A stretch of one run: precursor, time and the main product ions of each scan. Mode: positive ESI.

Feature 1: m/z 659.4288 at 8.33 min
339.1824 ... 325 | 340.1870 ... 134 | 341.1984 ... 300 | 343.2133 ... 128 | 355.1788 ... 173 | 357.1923 ... 194 | 371.1759 ... 110 | 656.4210 ... 143 | 657.4167 ... 420 | 659.4286 ... 999

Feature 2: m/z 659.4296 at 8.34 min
339.1822 ... 713 | 340.1876 ... 236 | 341.1983 ... 552 | 343.2131 ... 183 | 355.1786 ... 320 | 357.1940 ... 326 | 371.1743 ... 188 | 656.4190 ... 228 | 657.4164 ... 758 | 659.4290 ... 999

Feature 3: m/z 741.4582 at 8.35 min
184.0521 ... 999 | 185.0544 ... 42 | 307.2120 ... 50 | 313.2645 ... 43 | 491.2574 ... 175 | 492.2566 ... 55 | 493.2730 ... 46 | 738.5403 ... 50 | 739.5361 ... 48 | 741.4566 ... 758

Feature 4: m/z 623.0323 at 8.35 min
331.9449 ... 103 | 393.9627 ... 157 | 413.9703 ... 134 | 455.9818 ... 173 | 475.9899 ... 173 | 477.9848 ... 325 | 540.0043 ... 772 | 541.0091 ... 102 | 558.0142 ... 263 | 623.0309 ... 999

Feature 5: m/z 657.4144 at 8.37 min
267.1953 ... 163 | 339.1831 ... 859 | 340.1847 ... 175 | 341.1993 ... 680 | 343.2123 ... 170 | 355.1803 ... 458 | 357.1937 ... 360 | 371.1736 ... 261 | 655.4114 ... 621 | 657.4146 ... 999

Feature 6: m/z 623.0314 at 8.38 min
309.2080 ... 113 | 393.9629 ... 159 | 413.9728 ... 102 | 415.9673 ... 106 | 455.9812 ... 133 | 475.9907 ... 173 | 477.9864 ... 281 | 540.0040 ... 794 | 558.0159 ... 247 | 623.0321 ... 999

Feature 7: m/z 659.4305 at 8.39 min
339.1830 ... 374 | 341.1992 ... 710 | 342.2019 ... 231 | 343.2131 ... 193 | 355.1783 ... 340 | 357.1940 ... 256 | 371.1756 ... 214 | 656.4039 ... 206 | 657.4191 ... 999 | 659.4277 ... 777

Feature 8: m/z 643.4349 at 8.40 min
341.1994 ... 112 | 355.1786 ... 90 | 357.1941 ... 247 | 358.1989 ... 64 | 500.4801 ... 73 | 502.4960 ... 100 | 518.4902 ... 87 | 520.5063 ... 96 | 641.4175 ... 364 | 643.4332 ... 999

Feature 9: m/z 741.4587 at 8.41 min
124.9728 ... 31 | 184.0518 ... 999 | 185.0535 ... 35 | 489.2434 ... 107 | 493.2726 ... 57 | 613.5569 ... 46 | 738.5374 ... 40 | 739.4919 ... 30 | 739.5743 ... 29 | 741.4578 ... 602

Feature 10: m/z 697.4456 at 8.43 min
339.1821 ... 160 | 353.1999 ... 852 | 354.2023 ... 271 | 355.1794 ... 245 | 375.2424 ... 160 | 637.4236 ... 999 | 638.4266 ... 459 | 639.4255 ... 114 | 695.3850 ... 209 | 697.4399 ... 226

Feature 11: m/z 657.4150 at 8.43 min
339.1824 ... 586 | 341.1992 ... 820 | 355.1786 ... 637 | 356.1844 ... 303 | 357.1918 ... 350 | 369.1955 ... 269 | 371.1751 ... 296 | 371.2102 ... 328 | 655.4039 ... 634 | 657.4243 ... 999

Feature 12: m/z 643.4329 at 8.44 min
325.2024 ... 104 | 339.1832 ... 51 | 341.1982 ... 116 | 355.1786 ... 154 | 356.1842 ... 63 | 357.1945 ... 67 | 388.1969 ... 81 | 516.4743 ... 52 | 641.4178 ... 586 | 643.4327 ... 999

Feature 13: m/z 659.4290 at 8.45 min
327.2191 ... 343 | 339.1828 ... 506 | 341.1987 ... 860 | 343.2141 ... 409 | 355.1791 ... 496 | 357.1936 ... 420 | 371.2088 ... 325 | 657.4274 ... 965 | 657.4368 ... 999 | 659.4276 ... 981

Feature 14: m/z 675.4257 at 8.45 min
339.1835 ... 594 | 341.1989 ... 698 | 355.1779 ... 620 | 356.1872 ... 602 | 357.1939 ... 648 | 359.2115 ... 644 | 371.1757 ... 413 | 387.1693 ... 427 | 673.4306 ... 999 | 675.4293 ... 899

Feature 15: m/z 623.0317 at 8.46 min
309.2059 ... 170 | 337.1679 ... 503 | 338.1709 ... 172 | 339.1836 ... 292 | 455.9823 ... 165 | 475.9886 ... 166 | 477.9857 ... 273 | 540.0035 ... 846 | 558.0157 ... 280 | 623.0317 ... 999

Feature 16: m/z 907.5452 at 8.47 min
184.0498 ... 8 | 313.2637 ... 13 | 314.2644 ... 9 | 651.2979 ... 32 | 652.3039 ... 12 | 659.3636 ... 64 | 660.3649 ... 27 | 745.4913 ... 13 | 851.5533 ... 8 | 907.5443 ... 999

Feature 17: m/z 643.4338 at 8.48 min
341.1989 ... 137 | 355.1793 ... 88 | 355.2137 ... 83 | 498.4630 ... 136 | 516.4734 ... 209 | 517.4781 ... 80 | 518.4904 ... 90 | 520.5050 ... 81 | 641.4179 ... 282 | 643.4340 ... 999

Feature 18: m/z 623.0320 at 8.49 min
309.2070 ... 999 | 310.2105 ... 238 | 337.1672 ... 432 | 393.9627 ... 139 | 455.9828 ... 129 | 475.9916 ... 139 | 477.9862 ... 249 | 540.0041 ... 602 | 558.0148 ... 173 | 623.0317 ... 780

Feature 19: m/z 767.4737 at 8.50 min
161.1085 ... 12 | 184.0520 ... 384 | 185.0542 ... 19 | 307.2183 ... 11 | 333.2321 ... 21 | 491.2581 ... 147 | 492.2616 ... 44 | 517.2741 ... 106 | 518.2779 ... 40 | 767.4736 ... 999

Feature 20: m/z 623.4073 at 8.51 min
309.2068 ... 999 | 310.2103 ... 210 | 337.1665 ... 350 | 338.1713 ... 101 | 355.1789 ... 119 | 475.9884 ... 75 | 477.9850 ... 126 | 540.0028 ... 328 | 558.0152 ... 110 | 623.4061 ... 188

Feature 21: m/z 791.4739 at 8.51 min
184.0520 ... 277 | 243.0693 ... 17 | 333.2333 ... 10 | 515.2578 ... 151 | 516.2630 ... 47 | 517.2734 ... 134 | 518.2775 ... 35 | 788.5639 ... 11 | 789.5240 ... 11 | 791.4743 ... 999

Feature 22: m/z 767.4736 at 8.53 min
124.9717 ... 20 | 161.1085 ... 24 | 184.0521 ... 919 | 185.0547 ... 38 | 333.2312 ... 32 | 491.2586 ... 161 | 492.2631 ... 54 | 517.2760 ... 137 | 518.2795 ... 34 | 767.4734 ... 999

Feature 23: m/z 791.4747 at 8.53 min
104.0751 ... 22 | 184.0518 ... 643 | 338.3319 ... 35 | 515.2602 ... 157 | 516.2637 ... 49 | 517.2758 ... 159 | 518.2802 ... 41 | 788.5690 ... 26 | 789.5135 ... 25 | 791.4744 ... 999

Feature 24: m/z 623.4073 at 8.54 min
309.2068 ... 999 | 310.2105 ... 212 | 337.1671 ... 214 | 393.9641 ... 99 | 455.9821 ... 69 | 475.9876 ... 86 | 477.9862 ... 140 | 540.0037 ... 375 | 558.0150 ... 134 | 623.4070 ... 117

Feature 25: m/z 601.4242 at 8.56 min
119.0557 ... 660 | 121.0723 ... 683 | 133.0742 ... 681 | 135.0893 ... 814 | 147.0912 ... 643 | 159.0930 ... 999 | 173.1111 ... 839 | 175.1257 ... 714 | 185.1129 ... 649 | 601.4274 ... 807

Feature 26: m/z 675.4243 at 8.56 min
339.1818 ... 367 | 340.1919 ... 275 | 341.1990 ... 460 | 355.1781 ... 999 | 355.2137 ... 221 | 356.1836 ... 368 | 371.1733 ... 412 | 672.4375 ... 215 | 673.4402 ... 541 | 675.4317 ... 710

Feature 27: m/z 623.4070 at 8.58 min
309.2071 ... 999 | 310.2103 ... 220 | 311.2133 ... 25 | 337.1672 ... 167 | 338.1707 ... 37 | 393.9630 ... 17 | 477.9850 ... 26 | 540.0036 ... 68 | 558.0148 ... 23 | 623.4094 ... 54

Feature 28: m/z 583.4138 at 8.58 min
107.0549 ... 603 | 121.0725 ... 682 | 135.0900 ... 932 | 145.0752 ... 600 | 147.0911 ... 893 | 159.0927 ... 923 | 171.0937 ... 677 | 267.1957 ... 615 | 269.2123 ... 999 | 583.4119 ... 845

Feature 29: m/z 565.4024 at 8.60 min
131.0591 ... 363 | 135.0898 ... 599 | 159.0941 ... 331 | 282.2675 ... 999 | 310.3017 ... 733 | 311.3039 ... 381 | 327.3259 ... 420 | 563.3592 ... 392 | 563.4025 ... 365 | 565.3997 ... 873

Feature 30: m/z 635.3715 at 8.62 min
321.1712 ... 999 | 322.1748 ... 224 | 323.1785 ... 28 | 337.1664 ... 222 | 338.1709 ... 54 | 339.1824 ... 99 | 340.1841 ... 20 | 355.1794 ... 29 | 633.1486 ... 18 | 635.3706 ... 32

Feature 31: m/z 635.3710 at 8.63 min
321.1711 ... 999 | 322.1748 ... 219 | 323.1795 ... 24 | 337.1670 ... 229 | 338.1711 ... 46 | 339.1812 ... 87 | 340.1868 ... 21 | 355.1771 ... 29 | 633.4453 ... 22 | 635.3664 ... 28

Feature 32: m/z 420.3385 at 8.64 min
107.0588 ... 16 | 135.0903 ... 19 | 142.0971 ... 22 | 184.0522 ... 12 | 184.1030 ... 14 | 293.2808 ... 22 | 343.1900 ... 11 | 349.3492 ... 29 | 363.3605 ... 22 | 420.3376 ... 999

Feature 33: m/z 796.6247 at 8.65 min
124.9708 ... 14 | 184.0519 ... 999 | 185.0561 ... 63 | 517.2730 ... 75 | 518.2810 ... 25 | 793.4886 ... 310 | 794.4924 ... 184 | 796.6244 ... 82

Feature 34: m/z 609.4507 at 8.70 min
119.0558 ... 508 | 133.0739 ... 587 | 145.0754 ... 525 | 149.1080 ... 500 | 159.0943 ... 620 | 161.1075 ... 675 | 241.1789 ... 788 | 259.1909 ... 633 | 333.2331 ... 999 | 355.1774 ... 811

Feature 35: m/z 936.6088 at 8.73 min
95.0528 ... 9 | 184.0521 ... 13 | 339.1871 ... 9 | 341.2057 ... 10 | 518.4913 ... 10 | 767.4754 ... 29 | 768.4724 ... 13 | 793.4872 ... 40 | 794.4937 ... 22 | 936.6082 ... 999

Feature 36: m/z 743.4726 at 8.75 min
184.0520 ... 999 | 185.0567 ... 41 | 313.2650 ... 27 | 336.3164 ... 63 | 355.1781 ... 38 | 355.2138 ... 57 | 491.2575 ... 109 | 493.2728 ... 61 | 740.4764 ... 39 | 743.4730 ... 925

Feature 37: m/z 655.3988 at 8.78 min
339.1826 ... 91 | 341.1984 ... 76 | 355.1790 ... 150 | 356.2137 ... 54 | 470.2380 ... 147 | 471.2433 ... 61 | 640.3741 ... 269 | 641.3786 ... 130 | 653.4257 ... 76 | 655.3992 ... 999

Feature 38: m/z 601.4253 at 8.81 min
109.0710 ... 593 | 119.0564 ... 575 | 147.0906 ... 851 | 159.0926 ... 568 | 161.1083 ... 605 | 199.1276 ... 585 | 269.2133 ... 999 | 583.4145 ... 870 | 599.4255 ... 712 | 601.4203 ... 665

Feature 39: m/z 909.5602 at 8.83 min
313.2643 ... 9 | 314.2656 ... 7 | 653.3155 ... 24 | 654.3215 ... 9 | 659.3626 ... 66 | 660.3672 ... 23 | 661.3693 ... 5 | 747.5064 ... 16 | 748.5167 ... 5 | 909.5602 ... 999

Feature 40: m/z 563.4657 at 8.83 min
95.0536 ... 81 | 121.0718 ... 75 | 135.0896 ... 156 | 149.1064 ... 108 | 215.1608 ... 119 | 233.1725 ... 146 | 307.2148 ... 170 | 310.2999 ... 70 | 313.2622 ... 999 | 314.2653 ... 172

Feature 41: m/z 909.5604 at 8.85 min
104.0741 ... 17 | 184.0538 ... 32 | 467.3483 ... 46 | 653.3132 ... 32 | 659.3634 ... 103 | 660.3685 ... 24 | 747.5084 ... 15 | 907.6011 ... 18 | 907.7789 ... 20 | 909.5593 ... 999

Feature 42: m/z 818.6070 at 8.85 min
146.9561 ... 232 | 184.0518 ... 300 | 517.2755 ... 235 | 613.5559 ... 134 | 635.5377 ... 327 | 636.5436 ... 152 | 759.5333 ... 999 | 760.5358 ... 582 | 761.5383 ... 117 | 818.6060 ... 773

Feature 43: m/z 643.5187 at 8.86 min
262.2379 ... 635 | 263.2412 ... 123 | 280.2499 ... 221 | 341.1986 ... 128 | 500.4796 ... 960 | 501.4826 ... 360 | 518.4901 ... 999 | 519.4935 ... 377 | 520.5003 ... 116 | 641.4175 ... 282

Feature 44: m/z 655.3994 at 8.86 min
339.1813 ... 228 | 341.2004 ... 227 | 353.1665 ... 197 | 353.1992 ... 678 | 354.2027 ... 188 | 355.1808 ... 283 | 640.3688 ... 232 | 653.3817 ... 374 | 653.4175 ... 322 | 655.3982 ... 999

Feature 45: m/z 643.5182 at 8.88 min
262.2383 ... 649 | 263.2414 ... 148 | 280.2501 ... 240 | 500.4796 ... 944 | 501.4825 ... 364 | 502.4876 ... 71 | 518.4904 ... 999 | 519.4948 ... 345 | 520.4987 ... 84 | 641.4197 ... 98

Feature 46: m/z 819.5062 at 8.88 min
146.9566 ... 49 | 184.0524 ... 79 | 517.2745 ... 189 | 518.2767 ... 59 | 543.2908 ... 74 | 613.5562 ... 28 | 635.5378 ... 56 | 759.5336 ... 184 | 760.5350 ... 81 | 819.5056 ... 999

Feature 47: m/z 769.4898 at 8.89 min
184.0518 ... 800 | 185.0555 ... 40 | 333.2333 ... 14 | 493.2734 ... 134 | 494.2739 ... 35 | 517.2752 ... 125 | 518.2764 ... 43 | 625.5178 ... 19 | 626.5236 ... 14 | 769.4891 ... 999

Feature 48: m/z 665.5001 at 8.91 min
147.9877 ... 847 | 329.1028 ... 467 | 357.0984 ... 364 | 389.1277 ... 356 | 538.5170 ... 219 | 540.4734 ... 872 | 541.4762 ... 373 | 558.4852 ... 999 | 559.4889 ... 381 | 665.5007 ... 933

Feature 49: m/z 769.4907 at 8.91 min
86.0619 ... 16 | 184.0518 ... 999 | 185.0547 ... 68 | 493.2742 ... 53 | 494.2763 ... 17 | 517.2737 ... 63 | 625.5147 ... 22 | 766.6465 ... 18 | 767.6263 ... 17 | 769.4875 ... 414

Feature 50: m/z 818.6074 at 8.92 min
146.9561 ... 259 | 184.0516 ... 374 | 613.5557 ... 131 | 635.5366 ... 275 | 636.5435 ... 138 | 759.5323 ... 999 | 760.5372 ... 456 | 798.5941 ... 194 | 816.6008 ... 398 | 818.6082 ... 764

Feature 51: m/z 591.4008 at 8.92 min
157.0770 ... 51 | 187.1271 ... 48 | 339.1830 ... 999 | 340.1872 ... 186 | 341.1938 ... 51 | 491.3076 ... 68 | 588.4352 ... 65 | 588.5477 ... 66 | 589.3926 ... 128 | 591.4033 ... 324

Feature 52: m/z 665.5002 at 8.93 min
129.9755 ... 157 | 147.9880 ... 873 | 329.1032 ... 92 | 357.0984 ... 73 | 538.5143 ... 149 | 540.4729 ... 782 | 541.4772 ... 329 | 558.4845 ... 960 | 559.4869 ... 364 | 665.5002 ... 999

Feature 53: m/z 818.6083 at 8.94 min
146.9565 ... 270 | 184.0522 ... 325 | 635.5390 ... 276 | 636.5394 ... 157 | 759.5328 ... 999 | 760.5359 ... 498 | 798.5923 ... 236 | 799.5945 ... 132 | 816.6043 ... 489 | 818.6072 ... 719

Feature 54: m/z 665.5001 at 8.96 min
129.9749 ... 158 | 147.9880 ... 835 | 349.2611 ... 91 | 538.5176 ... 167 | 539.5252 ... 65 | 540.4728 ... 852 | 541.4759 ... 297 | 558.4846 ... 999 | 559.4881 ... 426 | 665.4984 ... 964

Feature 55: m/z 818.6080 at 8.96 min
146.9569 ... 231 | 184.0520 ... 350 | 635.5355 ... 279 | 636.5436 ... 158 | 759.5322 ... 999 | 760.5370 ... 492 | 761.5410 ... 165 | 798.5944 ... 255 | 816.6024 ... 671 | 818.6081 ... 872

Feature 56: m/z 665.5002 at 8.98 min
129.9747 ... 182 | 147.9882 ... 950 | 349.2614 ... 134 | 538.5171 ... 180 | 540.4730 ... 896 | 541.4769 ... 433 | 558.4836 ... 999 | 559.4879 ... 401 | 663.4568 ... 76 | 665.5010 ... 955

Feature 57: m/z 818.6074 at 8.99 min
104.0759 ... 160 | 146.9570 ... 264 | 184.0519 ... 296 | 635.5380 ... 273 | 636.5437 ... 133 | 759.5326 ... 999 | 760.5363 ... 536 | 798.5920 ... 270 | 816.6023 ... 686 | 818.6070 ... 844

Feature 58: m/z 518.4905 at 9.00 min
95.0524 ... 144 | 119.0564 ... 96 | 262.2386 ... 243 | 280.2502 ... 476 | 281.2511 ... 69 | 309.2084 ... 107 | 500.4798 ... 999 | 501.4821 ... 469 | 502.4828 ... 107 | 518.4914 ... 416

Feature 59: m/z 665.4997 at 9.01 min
129.9750 ... 171 | 147.9879 ... 849 | 327.2190 ... 109 | 349.2611 ... 87 | 538.5155 ... 182 | 540.4739 ... 808 | 541.4771 ... 367 | 558.4840 ... 999 | 559.4885 ... 393 | 665.5001 ... 921

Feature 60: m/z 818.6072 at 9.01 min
104.0762 ... 179 | 146.9568 ... 318 | 184.0522 ... 304 | 635.5376 ... 289 | 636.5410 ... 177 | 759.5319 ... 999 | 760.5364 ... 500 | 798.5941 ... 274 | 816.6028 ... 738 | 818.6077 ... 812

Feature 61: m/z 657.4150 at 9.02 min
325.1306 ... 172 | 325.2033 ... 999 | 326.2069 ... 221 | 341.1996 ... 83 | 355.1788 ... 699 | 356.1824 ... 173 | 654.5679 ... 189 | 655.4429 ... 75 | 655.5684 ... 76 | 657.4138 ... 632

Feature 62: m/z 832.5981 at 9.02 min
104.0765 ... 296 | 132.0747 ... 215 | 184.0512 ... 204 | 664.4800 ... 207 | 665.4984 ... 212 | 746.5215 ... 571 | 747.5273 ... 293 | 786.5562 ... 776 | 787.5595 ... 430 | 832.5967 ... 999

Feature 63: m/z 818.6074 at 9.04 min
104.0761 ... 176 | 146.9566 ... 323 | 184.0518 ... 366 | 635.5385 ... 331 | 636.5400 ... 148 | 759.5327 ... 999 | 760.5375 ... 536 | 798.5934 ... 261 | 816.6017 ... 779 | 818.6084 ... 840

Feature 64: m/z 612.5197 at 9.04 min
84.9941 ... 139 | 195.1540 ... 78 | 295.1794 ... 105 | 297.1929 ... 235 | 298.1964 ... 51 | 355.1801 ... 50 | 609.4186 ... 67 | 610.4278 ... 60 | 610.5029 ... 225 | 612.5195 ... 999

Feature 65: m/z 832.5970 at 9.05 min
104.0757 ... 406 | 132.0744 ... 311 | 184.0525 ... 295 | 664.4780 ... 297 | 665.4952 ... 289 | 746.5250 ... 593 | 747.5252 ... 399 | 786.5568 ... 663 | 787.5592 ... 420 | 832.5972 ... 999

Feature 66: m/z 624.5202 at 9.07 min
84.9939 ... 24 | 165.1410 ... 34 | 207.1550 ... 40 | 393.9655 ... 29 | 455.9832 ... 26 | 477.9843 ... 53 | 540.0042 ... 122 | 558.0154 ... 39 | 622.0291 ... 999 | 624.5197 ... 324

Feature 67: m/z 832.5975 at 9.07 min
104.0762 ... 240 | 132.0749 ... 267 | 624.4516 ... 189 | 664.4788 ... 191 | 665.4938 ... 209 | 706.4871 ... 217 | 746.5223 ... 667 | 747.5275 ... 360 | 786.5583 ... 278 | 832.5969 ... 999

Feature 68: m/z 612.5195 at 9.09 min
84.9940 ... 196 | 144.0759 ... 39 | 177.1416 ... 61 | 195.1535 ... 75 | 239.2208 ... 44 | 257.2331 ... 47 | 297.1935 ... 258 | 298.1975 ... 46 | 610.5026 ... 70 | 612.5195 ... 999

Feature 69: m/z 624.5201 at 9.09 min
84.9945 ... 28 | 165.1408 ... 52 | 189.1423 ... 28 | 207.1555 ... 64 | 393.9637 ... 27 | 477.9860 ... 49 | 540.0029 ... 116 | 558.0164 ... 37 | 622.0282 ... 999 | 624.5197 ... 504

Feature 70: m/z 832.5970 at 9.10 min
104.0755 ... 257 | 132.0741 ... 232 | 624.4479 ... 208 | 664.4812 ... 204 | 665.4855 ... 178 | 706.4914 ... 342 | 746.5247 ... 682 | 747.5236 ... 441 | 814.5845 ... 171 | 832.5974 ... 999

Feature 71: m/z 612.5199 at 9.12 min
84.9940 ... 201 | 144.0758 ... 41 | 177.1415 ... 67 | 195.1535 ... 79 | 239.2205 ... 40 | 257.2317 ... 42 | 297.1938 ... 254 | 298.1973 ... 49 | 610.5062 ... 40 | 612.5193 ... 999

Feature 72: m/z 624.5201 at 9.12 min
84.9940 ... 38 | 165.1404 ... 56 | 189.1425 ... 30 | 207.1549 ... 64 | 393.9637 ... 29 | 477.9855 ... 49 | 540.0034 ... 118 | 558.0153 ... 42 | 622.0291 ... 999 | 624.5206 ... 502

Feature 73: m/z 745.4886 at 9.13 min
184.0520 ... 415 | 185.0547 ... 33 | 309.2291 ... 16 | 428.3675 ... 49 | 429.3703 ... 19 | 493.2737 ... 239 | 494.2794 ... 78 | 495.2826 ... 15 | 743.5703 ... 15 | 745.4890 ... 999

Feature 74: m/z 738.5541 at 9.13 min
184.0526 ... 649 | 243.1950 ... 470 | 260.2234 ... 964 | 280.2502 ... 999 | 309.2307 ... 604 | 361.2672 ... 396 | 376.3120 ... 587 | 540.4736 ... 599 | 558.4862 ... 637 | 559.4914 ... 445

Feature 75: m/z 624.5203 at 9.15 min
84.9939 ... 31 | 165.1406 ... 45 | 189.1420 ... 26 | 207.1553 ... 60 | 341.1982 ... 24 | 477.9841 ... 41 | 540.0026 ... 108 | 558.0156 ... 32 | 622.0284 ... 999 | 624.5192 ... 402

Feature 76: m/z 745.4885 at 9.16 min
184.0517 ... 999 | 185.0559 ... 47 | 428.3667 ... 90 | 429.3731 ... 28 | 493.2729 ... 37 | 518.4836 ... 19 | 687.4868 ... 23 | 742.5761 ... 24 | 743.5116 ... 37 | 745.4896 ... 333

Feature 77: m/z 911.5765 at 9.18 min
104.0767 ... 49 | 184.0538 ... 51 | 419.2469 ... 64 | 515.2597 ... 157 | 655.3358 ... 36 | 659.3588 ... 60 | 745.4868 ... 41 | 851.5604 ... 34 | 909.5049 ... 60 | 911.5750 ... 999

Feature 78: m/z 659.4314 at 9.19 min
341.1985 ... 47 | 355.1783 ... 999 | 356.1832 ... 230 | 357.1877 ... 48 | 500.4788 ... 79 | 518.4905 ... 92 | 519.4954 ... 35 | 656.5480 ... 39 | 657.4529 ... 145 | 659.4364 ... 162

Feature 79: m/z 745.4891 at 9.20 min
184.0519 ... 400 | 185.0535 ... 22 | 313.2614 ... 24 | 428.3671 ... 24 | 489.2428 ... 68 | 490.2464 ... 16 | 497.3041 ... 161 | 498.3091 ... 43 | 743.5066 ... 15 | 745.4886 ... 999

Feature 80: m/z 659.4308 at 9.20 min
341.1993 ... 131 | 355.1785 ... 999 | 356.1833 ... 313 | 357.1923 ... 112 | 500.4800 ... 130 | 518.4910 ... 213 | 641.4366 ... 108 | 656.5450 ... 113 | 657.4428 ... 242 | 657.5445 ... 80

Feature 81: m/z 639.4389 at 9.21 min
262.2385 ... 585 | 280.2501 ... 212 | 339.1826 ... 118 | 353.2000 ... 280 | 354.2042 ... 73 | 500.4795 ... 999 | 501.4828 ... 111 | 518.4904 ... 955 | 519.4946 ... 84 | 639.4331 ... 139

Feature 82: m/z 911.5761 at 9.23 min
313.2609 ... 9 | 314.2679 ... 6 | 515.2584 ... 23 | 516.2626 ... 5 | 655.3316 ... 20 | 656.3344 ... 7 | 659.3630 ... 53 | 660.3669 ... 19 | 749.5182 ... 11 | 911.5759 ... 999

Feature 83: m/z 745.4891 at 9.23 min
86.0635 ... 28 | 184.0520 ... 999 | 185.0553 ... 62 | 428.3665 ... 51 | 489.2437 ... 42 | 490.2477 ... 26 | 497.3040 ... 116 | 743.4913 ... 42 | 743.5680 ... 28 | 745.4894 ... 683

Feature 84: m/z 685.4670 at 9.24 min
369.1953 ... 193 | 370.2000 ... 38 | 387.2055 ... 34 | 401.2204 ... 58 | 429.2184 ... 91 | 625.4410 ... 77 | 657.4135 ... 56 | 682.5965 ... 36 | 683.4457 ... 32 | 685.4655 ... 999

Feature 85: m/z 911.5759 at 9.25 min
313.2618 ... 11 | 515.2608 ... 14 | 516.2613 ... 8 | 518.3410 ... 8 | 655.3295 ... 28 | 656.3351 ... 11 | 659.3632 ... 75 | 660.3665 ... 28 | 749.5217 ... 10 | 911.5757 ... 999

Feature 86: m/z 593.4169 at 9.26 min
272.1856 ... 19 | 339.1824 ... 345 | 340.1861 ... 95 | 341.1967 ... 51 | 343.2129 ... 21 | 505.3251 ... 19 | 528.4339 ... 37 | 529.4396 ... 25 | 591.4045 ... 136 | 593.4175 ... 999

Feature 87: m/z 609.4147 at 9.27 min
84.9941 ... 705 | 144.0762 ... 137 | 177.1418 ... 232 | 195.1543 ... 308 | 239.2200 ... 161 | 257.2329 ... 157 | 297.1934 ... 999 | 298.1975 ... 133 | 355.1779 ... 130 | 609.4142 ... 541

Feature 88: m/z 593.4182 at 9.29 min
272.1820 ... 145 | 283.1528 ... 58 | 336.1878 ... 200 | 339.1832 ... 420 | 340.1850 ... 124 | 341.1989 ... 173 | 528.4371 ... 414 | 529.4393 ... 155 | 591.4037 ... 887 | 593.4191 ... 999

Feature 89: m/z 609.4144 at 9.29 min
84.9941 ... 571 | 144.0761 ... 131 | 177.1419 ... 206 | 195.1547 ... 251 | 239.2196 ... 149 | 257.2316 ... 151 | 297.1938 ... 999 | 298.1974 ... 122 | 607.4136 ... 159 | 609.4136 ... 311

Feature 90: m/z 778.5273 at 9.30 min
184.0520 ... 385 | 262.2381 ... 794 | 263.2408 ... 157 | 500.4804 ... 882 | 501.4830 ... 353 | 518.4898 ... 999 | 519.4935 ... 451 | 774.5501 ... 159 | 775.5547 ... 575 | 776.5560 ... 212

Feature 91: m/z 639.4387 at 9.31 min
262.2382 ... 164 | 280.2502 ... 48 | 339.1824 ... 112 | 353.1996 ... 999 | 354.2029 ... 240 | 355.1806 ... 31 | 500.4792 ... 247 | 501.4841 ... 32 | 518.4901 ... 207 | 639.4390 ... 360

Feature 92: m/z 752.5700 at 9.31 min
257.2114 ... 877 | 274.2392 ... 541 | 275.2238 ... 418 | 280.2505 ... 999 | 376.3127 ... 295 | 394.3244 ... 247 | 536.4813 ... 238 | 554.4921 ... 679 | 555.4948 ... 371 | 572.5040 ... 417

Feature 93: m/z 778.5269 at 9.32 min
184.0520 ... 144 | 262.2387 ... 357 | 263.2426 ... 62 | 500.4800 ... 326 | 501.4837 ... 142 | 518.4905 ... 455 | 519.4930 ... 184 | 774.5528 ... 269 | 775.5557 ... 999 | 776.5583 ... 347

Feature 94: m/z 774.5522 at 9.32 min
184.0520 ... 241 | 262.2384 ... 82 | 346.2623 ... 18 | 500.4786 ... 90 | 501.4855 ... 22 | 518.4922 ... 103 | 519.4927 ... 23 | 612.4963 ... 19 | 772.6252 ... 22 | 774.5523 ... 999

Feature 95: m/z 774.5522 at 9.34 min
184.0517 ... 356 | 185.0547 ... 28 | 262.2380 ... 164 | 280.2512 ... 27 | 500.4796 ... 160 | 501.4822 ... 43 | 518.4904 ... 215 | 519.4932 ... 52 | 772.6269 ... 25 | 774.5522 ... 999

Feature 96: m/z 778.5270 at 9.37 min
184.0515 ... 251 | 262.2382 ... 693 | 263.2414 ... 145 | 280.2512 ... 171 | 500.4792 ... 785 | 501.4821 ... 321 | 518.4910 ... 999 | 519.4937 ... 416 | 760.5154 ... 106 | 775.5597 ... 200

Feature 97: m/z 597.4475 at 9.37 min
107.0548 ... 23 | 311.1867 ... 23 | 339.1826 ... 83 | 341.1984 ... 291 | 342.2017 ... 73 | 343.2133 ... 84 | 495.3426 ... 28 | 594.4229 ... 64 | 595.4439 ... 598 | 597.4493 ... 999

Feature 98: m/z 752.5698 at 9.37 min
184.0502 ... 999 | 257.2107 ... 881 | 274.2391 ... 591 | 280.2506 ... 793 | 330.2661 ... 408 | 361.2643 ... 422 | 554.4891 ... 556 | 572.5009 ... 349 | 749.5131 ... 398 | 750.5829 ... 733

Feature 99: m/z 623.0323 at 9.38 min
393.9644 ... 135 | 413.9702 ... 89 | 415.9650 ... 93 | 455.9835 ... 151 | 475.9870 ... 155 | 477.9844 ... 284 | 540.0034 ... 734 | 541.0089 ... 102 | 558.0153 ... 232 | 623.0319 ... 999

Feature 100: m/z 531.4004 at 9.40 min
109.0726 ... 35 | 135.0889 ... 28 | 171.0914 ... 22 | 205.0637 ... 24 | 365.1671 ... 31 | 528.4113 ... 53 | 529.2226 ... 55 | 529.3665 ... 42 | 529.4188 ... 222 | 531.3968 ... 999

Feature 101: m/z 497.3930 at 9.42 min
123.0516 ... 26 | 179.1228 ... 19 | 181.0282 ... 38 | 237.0916 ... 33 | 253.0271 ... 34 | 309.0909 ... 46 | 310.0932 ... 26 | 365.1594 ... 27 | 495.2517 ... 18 | 497.3935 ... 999

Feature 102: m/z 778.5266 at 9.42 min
184.0522 ... 287 | 262.2383 ... 672 | 263.2404 ... 176 | 280.2508 ... 106 | 500.4798 ... 703 | 501.4836 ... 306 | 518.4905 ... 999 | 519.4927 ... 399 | 520.4967 ... 62 | 760.5178 ... 82

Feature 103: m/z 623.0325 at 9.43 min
341.1976 ... 111 | 393.9646 ... 129 | 455.9837 ... 148 | 475.9895 ... 156 | 477.9847 ... 255 | 540.0035 ... 740 | 558.0151 ... 207 | 620.4379 ... 97 | 621.4451 ... 96 | 623.0323 ... 999

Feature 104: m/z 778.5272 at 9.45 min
184.0514 ... 380 | 262.2383 ... 721 | 263.2416 ... 138 | 280.2503 ... 122 | 500.4801 ... 750 | 501.4824 ... 296 | 518.4902 ... 999 | 519.4935 ... 390 | 520.4962 ... 86 | 760.5159 ... 89

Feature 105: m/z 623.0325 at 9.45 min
393.9631 ... 177 | 415.9688 ... 83 | 455.9839 ... 126 | 475.9897 ... 162 | 477.9847 ... 276 | 540.0044 ... 757 | 541.0071 ... 113 | 558.0134 ... 215 | 621.4547 ... 78 | 623.0320 ... 999

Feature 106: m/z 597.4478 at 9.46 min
119.0570 ... 44 | 121.0729 ... 43 | 339.1846 ... 160 | 340.1845 ... 45 | 341.1994 ... 443 | 342.1993 ... 82 | 343.2138 ... 123 | 594.4224 ... 79 | 595.4312 ... 623 | 597.4470 ... 999

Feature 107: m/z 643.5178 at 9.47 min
262.2377 ... 691 | 280.2510 ... 311 | 500.4791 ... 999 | 501.4825 ... 410 | 502.4910 ... 165 | 518.4909 ... 964 | 519.4946 ... 382 | 520.5037 ... 184 | 640.4463 ... 216 | 641.4376 ... 451

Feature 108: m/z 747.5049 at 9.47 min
184.0520 ... 999 | 185.0557 ... 91 | 493.2703 ... 62 | 494.2805 ... 39 | 495.2882 ... 120 | 496.2946 ... 49 | 744.5880 ... 31 | 745.4951 ... 26 | 745.5984 ... 29 | 747.5044 ... 876

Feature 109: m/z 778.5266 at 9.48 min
184.0514 ... 375 | 262.2379 ... 620 | 263.2424 ... 119 | 280.2492 ... 133 | 500.4786 ... 632 | 501.4837 ... 282 | 518.4905 ... 999 | 519.4947 ... 392 | 520.4959 ... 62 | 760.5125 ... 112

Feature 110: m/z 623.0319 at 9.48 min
351.9530 ... 104 | 355.1781 ... 435 | 393.9645 ... 158 | 455.9826 ... 172 | 475.9915 ... 128 | 477.9846 ... 319 | 540.0038 ... 900 | 558.0165 ... 235 | 621.4519 ... 113 | 623.0328 ... 999

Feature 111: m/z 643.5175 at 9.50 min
262.2387 ... 658 | 280.2495 ... 306 | 500.4790 ... 999 | 501.4820 ... 351 | 502.4925 ... 154 | 518.4897 ... 955 | 519.4937 ... 356 | 520.5012 ... 180 | 640.4460 ... 187 | 641.4430 ... 374

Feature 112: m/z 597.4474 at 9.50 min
311.1870 ... 36 | 339.1838 ... 61 | 341.1989 ... 207 | 342.2030 ... 54 | 343.2141 ... 89 | 344.2178 ... 25 | 453.2960 ... 23 | 594.4220 ... 46 | 595.4302 ... 389 | 597.4478 ... 999

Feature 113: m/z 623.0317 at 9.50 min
355.1798 ... 146 | 393.9639 ... 131 | 413.9702 ... 106 | 415.9658 ... 98 | 455.9839 ... 128 | 475.9891 ... 154 | 477.9861 ... 261 | 540.0045 ... 786 | 558.0147 ... 224 | 623.0331 ... 999

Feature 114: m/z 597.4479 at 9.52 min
157.0773 ... 26 | 309.1703 ... 29 | 311.1830 ... 41 | 339.1826 ... 41 | 341.2002 ... 218 | 342.2012 ... 53 | 343.2144 ... 86 | 594.4258 ... 64 | 595.4299 ... 329 | 597.4479 ... 999

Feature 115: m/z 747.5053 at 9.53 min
184.0517 ... 439 | 185.0556 ... 31 | 313.2619 ... 22 | 491.2569 ... 59 | 492.2611 ... 22 | 497.3052 ... 154 | 498.3095 ... 45 | 744.5876 ... 16 | 745.5357 ... 15 | 747.5046 ... 999

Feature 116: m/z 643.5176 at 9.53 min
262.2384 ... 620 | 280.2500 ... 232 | 337.1654 ... 228 | 355.1793 ... 351 | 500.4804 ... 992 | 501.4816 ... 409 | 518.4904 ... 999 | 519.4943 ... 352 | 640.4462 ... 360 | 641.4318 ... 565

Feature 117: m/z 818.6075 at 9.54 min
104.0762 ... 177 | 146.9559 ... 265 | 184.0515 ... 728 | 635.5386 ... 295 | 747.5063 ... 282 | 759.5323 ... 999 | 760.5344 ... 499 | 798.5914 ... 171 | 816.5989 ... 509 | 818.6060 ... 781

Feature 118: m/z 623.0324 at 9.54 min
341.1992 ... 108 | 393.9631 ... 155 | 413.9702 ... 123 | 415.9668 ... 108 | 455.9832 ... 143 | 475.9870 ... 194 | 477.9844 ... 347 | 540.0043 ... 836 | 558.0135 ... 274 | 623.0319 ... 999

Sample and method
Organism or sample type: Sarcophyton glaucum
MS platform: maXis
Study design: Extracts of soft corals collected around an island in Indonesia were profiled by LC-MS/MS for molecular networking of diterpenoids such as cembranes. Samples are individual coral colonies plus reference samples, with no experimental intervention.
Setting: marine, 5-30 m depth
Material: soft coral, dried
Method: C18 reverse phase, ESI positive, maXis
Extract: dichloromethane-methanol (1:1)
Dataset: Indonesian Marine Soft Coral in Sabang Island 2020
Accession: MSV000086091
